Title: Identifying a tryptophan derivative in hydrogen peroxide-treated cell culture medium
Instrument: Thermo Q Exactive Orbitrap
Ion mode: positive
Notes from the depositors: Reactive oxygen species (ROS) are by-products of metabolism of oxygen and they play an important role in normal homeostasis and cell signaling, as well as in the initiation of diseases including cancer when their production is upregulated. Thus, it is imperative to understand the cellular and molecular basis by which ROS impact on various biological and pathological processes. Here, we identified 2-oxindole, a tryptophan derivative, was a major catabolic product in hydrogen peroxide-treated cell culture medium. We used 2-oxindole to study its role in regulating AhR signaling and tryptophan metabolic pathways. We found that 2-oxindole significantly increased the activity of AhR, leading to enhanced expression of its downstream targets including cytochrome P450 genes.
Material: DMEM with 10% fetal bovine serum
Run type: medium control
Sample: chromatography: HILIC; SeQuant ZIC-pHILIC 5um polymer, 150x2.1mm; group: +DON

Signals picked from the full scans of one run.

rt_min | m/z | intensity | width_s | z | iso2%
24.67 | 592.8275 | 1.8e6 | 32 | 1 | 4
24.67 | 676.8097 | 1.7e6 | 32 | - | -
24.67 | 314.9016 | 1.6e6 | 35 | - | -
24.67 | 738.8101 | 1.6e6 | 30 | 1 | 5
24.67 | 636.7914 | 1.1e6 | 30 | 1 | -
24.67 | 658.7733 | 1.1e6 | 30 | 1 | -
24.67 | 853.7920 | 9.2e5 | 30 | 1 | -
24.67 | 420.8657 | 8.8e5 | 34 | - | -
24.67 | 358.8914 | 8.6e5 | 37 | - | -
24.67 | 354.8940 | 6.8e5 | 35 | - | -
24.67 | 612.8368 | 6.2e5 | 26 | 1 | -
24.70 | 464.8816 | 9.5e6 | 35 | - | -
24.70 | 105.0426 | 1.6e6 | 28 | 1 | -
24.70 | 727.8192 | 1.2e6 | 28 | 1 | -
24.70 | 873.8013 | 1.1e6 | 26 | 1 | -
24.70 | 831.8104 | 1.0e6 | 30 | 1 | -
24.70 | 601.8457 | 8.9e5 | 34 | 1 | -
24.70 | 760.7919 | 6.3e5 | 28 | 1 | -
24.74 | 212.9352 | 5.9e6 | 40 | - | -
24.74 | 128.9270 | 2.8e6 | 28 | - | -
24.74 | 129.9566 | 2.8e6 | 44 | - | -
24.74 | 235.9203 | 1.1e6 | 38 | - | -
24.74 | 297.9205 | 5.8e5 | 40 | - | -
24.74 | 234.8526 | 4.9e5 | 24 | - | -
24.74 | 168.9062 | 4.7e5 | 26 | - | -
24.77 | 780.8010 | 6.1e5 | 30 | - | -
24.77 | 236.9211 | 5.5e5 | 40 | - | -
24.80 | 234.9832 | 4.8e5 | 16 | - | -
24.84 | 128.9801 | 2.7e6 | 19 | - | -
24.84 | 168.9858 | 5.4e5 | 26 | - | -
24.96 | 128.8735 | 4.8e5 | 8 | - | -
25.05 | 128.9801 | 1.5e6 | 14 | - | -
25.11 | 234.0764 | 8.3e5 | 34 | - | -
25.40 | 144.9273 | 2.2e6 | 17 | 1 | 6
25.57 | 78.9562 | 1.6e6 | 38 | - | -
25.65 | 160.9010 | 4.6e6 | 31 | 1 | 14
25.65 | 216.8672 | 4.9e5 | 26 | - | -
25.67 | 94.9300 | 9.5e6 | 25 | - | -
25.67 | 96.9281 | 1.5e6 | 23 | - | -
25.71 | 176.8749 | 9.0e6 | 22 | 1 | 22
25.73 | 250.0503 | 1.8e6 | 52 | 1 | 1
